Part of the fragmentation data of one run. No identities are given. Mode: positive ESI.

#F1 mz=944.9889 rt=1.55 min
140.8862: 25 / 175.0435: 27 / 485.5943: 30 / 528.7231: 26 / 587.7461: 26 / 600.5478: 24 / 602.5419: 27 / 654.8164: 29 / 746.6343: 26 / 944.9926: 100

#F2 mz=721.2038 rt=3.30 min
112.0673: 10 / 213.0455: 12 / 294.1129: 18 / 337.0468: 10 / 372.0925: 100 / 373.0968: 35 / 390.0151: 11 / 394.0681: 11 / 399.1645: 11 / 401.8977: 10

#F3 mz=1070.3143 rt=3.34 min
372.0931: 100 / 372.1436: 10 / 372.9209: 8 / 373.0948: 42 / 374.0883: 10 / 374.9198: 8 / 394.0731: 7 / 478.9847: 7 / 721.2207: 8 / 748.1288: 9

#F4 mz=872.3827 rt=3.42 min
127.0740: 14 / 134.9884: 14 / 339.1525: 13 / 571.8027: 21 / 624.2387: 14 / 634.9728: 19 / 769.7164: 14 / 865.6913: 14 / 867.1132: 13 / 872.3818: 100

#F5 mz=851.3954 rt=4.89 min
184.0595: 22 / 186.0646: 11 / 257.1568: 12 / 282.2063: 11 / 340.9528: 12 / 417.0756: 12 / 437.1902: 100 / 438.1883: 36 / 622.9338: 13 / 690.0949: 13

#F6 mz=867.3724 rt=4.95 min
315.0072: 11 / 413.6922: 12 / 437.1864: 26 / 438.1820: 17 / 453.1653: 100 / 454.1659: 94 / 455.1614: 12 / 455.2214: 11 / 521.7984: 12 / 626.0779: 10

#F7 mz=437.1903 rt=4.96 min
84.9397: 4 / 134.9861: 3 / 172.0293: 3 / 172.9431: 3 / 225.0971: 3 / 283.1653: 4 / 303.1165: 11 / 337.1018: 3 / 347.4139: 3 / 437.1907: 100

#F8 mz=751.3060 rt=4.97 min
96.9079: 7 / 218.0749: 6 / 303.1078: 6 / 336.1154: 19 / 337.1009: 12 / 356.1085: 5 / 426.7730: 7 / 437.1898: 100 / 437.2397: 12 / 438.1920: 33

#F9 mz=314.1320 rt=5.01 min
105.0167: 8 / 121.0871: 5 / 149.0470: 11 / 184.1008: 29 / 212.0964: 47 / 213.1030: 6 / 214.0278: 5 / 268.0888: 100 / 269.0934: 16 / 286.1029: 12

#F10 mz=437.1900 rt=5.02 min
95.9745: 5 / 120.0731: 5 / 125.0850: 5 / 135.0637: 8 / 249.0037: 5 / 265.9366: 5 / 303.1134: 23 / 318.1800: 5 / 324.0936: 5 / 437.1890: 100

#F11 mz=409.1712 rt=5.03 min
134.9930: 8 / 195.0487: 9 / 222.0888: 10 / 231.0506: 9 / 234.1371: 11 / 256.9366: 9 / 302.9417: 9 / 323.9362: 9 / 352.0647: 10 / 409.1707: 100

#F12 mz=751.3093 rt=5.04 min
336.1148: 43 / 337.0975: 22 / 338.1009: 10 / 338.2607: 6 / 339.2807: 7 / 409.1656: 6 / 437.1910: 100 / 437.2534: 11 / 438.1933: 21 / 439.2013: 7

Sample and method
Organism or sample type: Homo sapiens
Instrument: maXis
Material: mouth rinse
Method: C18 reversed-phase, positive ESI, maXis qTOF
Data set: Cross Sectional CF Sputum Samples
Tags: cystic fibrosis, sputum
